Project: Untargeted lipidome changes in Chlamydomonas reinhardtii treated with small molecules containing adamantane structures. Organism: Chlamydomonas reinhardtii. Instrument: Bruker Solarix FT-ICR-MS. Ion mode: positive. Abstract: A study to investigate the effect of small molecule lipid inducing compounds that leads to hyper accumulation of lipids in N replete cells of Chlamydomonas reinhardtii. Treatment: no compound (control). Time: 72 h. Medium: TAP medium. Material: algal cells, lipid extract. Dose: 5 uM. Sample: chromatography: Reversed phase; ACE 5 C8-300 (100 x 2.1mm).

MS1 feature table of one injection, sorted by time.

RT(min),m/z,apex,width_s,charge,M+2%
23.92,1669.051,2.9e6,21,-,-
23.92,1671.044,2.6e6,15,1,-
23.92,704.519,1.9e6,3,-,-
23.92,1340.179,1.8e6,9,2,-
23.92,446.704,1.8e6,11,-,-
23.94,1784.348,2.3e6,15,-,-
23.94,895.243,2.2e6,18,-,-
23.94,1086.526,2.1e6,27,-,-
23.94,1641.772,1.8e6,5,1,88
23.94,1647.807,1.8e6,5,1,-
23.95,893.872,6.8e6,26,-,-
23.95,893.985,4.5e6,21,1,-
23.95,2235.148,3.5e6,7,-,-
23.95,892.986,3.0e6,23,-,-
23.95,447.291,2.8e6,28,1,-
23.95,223.388,2.5e6,13,-,-
23.95,892.299,2.5e6,13,-,-
23.96,297.831,8.3e6,16,3,-
23.96,446.225,5.6e6,14,-,-
23.96,223.377,4.6e6,15,-,-
23.96,223.632,3.3e6,12,-,-
23.96,446.242,3.1e6,11,-,-
23.96,223.627,2.7e6,15,-,-
23.96,1087.396,2.5e6,10,-,-
23.96,893.027,2.3e6,21,-,-
23.96,978.583,2.2e6,6,-,-
23.96,978.498,1.9e6,36,1,51
23.96,297.870,1.8e6,25,3,-
23.96,1484.873,1.7e6,7,-,-
23.97,297.845,6.2e6,36,3,-
23.97,223.381,5.2e6,15,-,-
23.97,2234.165,4.8e6,5,1,-
23.97,2233.687,4.8e6,8,1,-
23.97,297.838,4.3e6,20,3,-
23.97,297.824,2.2e6,12,3,-
23.97,223.385,2.1e6,13,-,-
23.97,1871.951,1.8e6,11,-,-
23.98,1554.674,6.9e6,5,-,-
23.98,297.855,3.5e6,13,3,-
23.98,894.024,3.0e6,28,1,-
23.98,951.469,2.4e6,25,1,59
23.98,894.869,2.2e6,30,-,-
23.98,777.550,1.8e6,5,-,-
23.99,1789.372,6.4e6,25,1,-
23.99,892.867,4.7e6,24,-,-
23.99,777.469,3.2e6,11,-,-
23.99,1341.756,1.9e6,17,1,-
24.00,646.756,2.4e6,3,-,-
24.00,646.290,1.9e6,4,-,-
24.00,647.222,1.9e6,6,-,-
24.01,1483.965,2.9e6,22,1,-
24.02,1944.844,2.9e6,34,-,-
24.02,777.362,2.4e6,11,-,-
24.05,446.790,4.1e6,8,-,-
24.05,778.098,4.0e6,12,-,-
24.05,1559.782,3.9e6,3,-,-
24.05,894.243,3.7e6,12,-,-
24.05,1923.940,2.9e6,7,-,-
24.05,778.949,2.2e6,3,-,-
24.05,2449.291,2.2e6,14,1,82
24.05,978.604,2.0e6,9,1,-
24.06,777.865,4.4e6,13,2,-
24.07,1623.909,6.4e6,4,1,-
24.07,776.585,5.7e6,25,1,-
24.07,1936.406,5.5e6,7,-,-
24.07,1932.233,5.1e6,7,-,-
24.07,1596.886,4.7e6,4,1,85
24.07,1088.483,3.1e6,5,1,-
24.08,778.601,3.0e6,12,2,-
24.10,1928.076,4.3e6,7,-,-
24.10,1944.809,2.9e6,7,-,-
24.10,776.468,2.5e6,26,-,-
24.10,1556.543,2.1e6,13,-,-
24.10,893.942,2.0e6,4,-,-
24.11,663.410,8.1e6,9,1,16
24.11,1788.633,7.9e6,5,1,22
24.11,1785.779,7.7e6,6,1,-
24.11,1557.677,7.0e6,5,-,-
24.11,777.974,6.7e6,15,2,-
24.11,776.544,5.5e6,7,1,-
24.11,1557.224,3.2e6,14,1,-
24.11,1555.091,2.8e6,4,-,-
24.12,774.542,5.6e6,3,-,-
24.12,1647.488,5.0e6,9,-,-
24.12,663.355,4.8e6,12,1,-
24.12,758.527,4.5e6,3,-,-
24.12,748.487,4.4e6,9,1,-
24.12,663.395,3.8e6,3,1,-
24.12,1596.506,3.2e6,11,1,81
24.12,680.444,3.1e6,9,1,-
24.12,754.506,2.9e6,10,-,-
24.12,1601.900,2.1e6,8,1,69
24.12,823.905,1.8e6,7,-,-
24.13,1640.997,6.0e6,9,-,-
24.13,1613.953,4.4e6,9,1,95
24.13,1643.999,4.3e6,8,-,-
24.13,885.498,4.0e6,12,-,-
24.13,365.270,2.6e6,11,-,-
24.13,1485.965,2.1e6,17,-,-
24.13,748.417,2.0e6,11,-,-
24.15,748.529,6.5e6,9,1,-
24.15,1342.875,4.9e6,10,1,49
24.15,721.492,4.8e6,9,1,-
24.15,824.409,3.3e6,9,2,-
24.15,1596.746,2.9e6,10,1,96
24.15,1671.012,2.6e6,11,1,-
24.16,1647.774,6.8e6,5,-,-
24.16,960.637,6.0e6,9,1,-
24.16,386.286,4.2e6,9,2,-
24.16,1623.505,3.8e6,12,1,40
24.16,386.278,3.5e6,7,2,-
24.16,1434.981,3.2e6,9,1,-
24.16,1435.905,2.9e6,6,1,-
24.16,575.494,2.7e6,8,-,-
24.16,824.672,2.6e6,7,3,-
24.16,776.521,2.5e6,9,-,-
24.16,825.175,2.4e6,9,2,-
24.16,939.425,2.2e6,11,-,-
24.16,824.538,2.0e6,12,2,-
24.16,1780.939,1.7e6,3,-,-
24.16,1640.745,1.7e6,4,1,97
24.17,386.265,8.1e6,8,2,-
24.17,1622.763,4.5e6,8,1,88
24.17,939.524,3.7e6,7,1,44
24.17,1811.873,3.1e6,5,1,-
24.17,1531.926,2.8e6,10,1,-
24.17,365.304,2.4e6,7,-,-
24.17,749.506,2.4e6,13,-,-
24.17,960.454,2.3e6,9,1,-
24.17,940.430,2.1e6,9,-,-
24.17,365.277,1.9e6,13,-,-
24.17,1761.921,1.9e6,3,1,-
24.17,1087.409,1.9e6,8,1,-
24.18,960.533,4.1e6,8,1,-
24.18,1558.742,2.9e6,6,-,-
24.18,748.464,2.5e6,10,-,-
24.18,1693.034,2.2e6,6,-,-
24.18,1446.917,1.8e6,11,-,-
24.19,1410.932,3.8e6,8,1,49
24.19,1707.981,2.9e6,4,1,-
24.19,1632.720,2.1e6,6,1,86
24.19,1682.087,1.9e6,6,1,65
24.19,1652.162,1.8e6,5,-,-
24.19,1606.956,1.7e6,5,1,72
24.19,1670.892,1.7e6,3,-,-
24.20,917.464,5.7e6,12,-,-
24.20,1411.855,3.0e6,7,-,-
24.20,788.574,2.7e6,8,1,-
24.20,1811.697,1.9e6,5,1,-
24.20,1650.302,1.9e6,9,-,-
24.20,1666.050,1.8e6,11,-,-
24.21,910.460,5.8e6,8,1,-
24.21,1940.648,4.5e6,13,-,-
24.21,663.396,3.8e6,8,-,-
24.21,1495.019,3.0e6,7,1,-
24.21,352.263,1.9e6,14,-,-
24.21,458.744,1.9e6,12,2,-
24.22,365.252,6.9e6,12,2,-
24.22,1812.083,5.3e6,7,1,108
24.22,1651.922,4.8e6,3,-,-
24.22,1928.108,4.3e6,68,-,-
24.22,869.387,3.9e6,9,1,-
24.22,455.279,3.6e6,9,2,-
24.22,455.297,1.9e6,9,-,-
24.22,1392.956,1.7e6,9,1,-
24.23,869.455,7.6e6,11,1,-
24.23,1633.094,2.4e6,8,1,60
24.23,434.738,2.3e6,9,2,-
24.23,910.387,2.2e6,10,-,-
24.25,1691.149,4.9e6,9,1,52
24.25,740.399,4.5e6,29,1,-
24.25,1707.087,3.2e6,10,1,104
24.25,741.473,3.1e6,7,-,-
24.25,1923.970,3.0e6,53,-,-
24.25,365.264,2.6e6,11,2,-
24.25,1829.191,2.5e6,7,1,75
24.25,1667.062,2.3e6,9,1,-
24.25,664.401,2.1e6,8,-,-
24.26,705.518,5.9e6,3,-,-
24.27,468.369,6.8e6,10,-,-
24.27,189.141,4.9e6,3,-,-
24.27,730.393,3.2e6,25,1,-
24.27,1659.829,2.8e6,3,-,-
24.28,732.497,1.9e6,7,-,-
24.28,1213.037,1.8e6,9,-,-
24.29,941.498,3.7e6,12,1,-
24.29,252.525,2.3e6,4,-,-
24.29,577.500,2.0e6,5,-,-
24.29,941.419,1.8e6,19,1,-
24.30,312.219,6.2e6,5,3,-
24.30,741.494,4.6e6,7,-,-
24.30,468.871,3.2e6,9,2,-
24.30,312.256,3.0e6,6,3,-
24.30,312.246,2.9e6,11,-,-
24.30,1658.524,2.5e6,17,1,57
24.30,1600.041,2.4e6,4,-,-
24.30,841.627,2.1e6,11,-,-
24.30,407.296,2.1e6,20,2,-
24.30,187.335,2.0e6,7,-,-
24.30,187.334,1.8e6,8,-,-
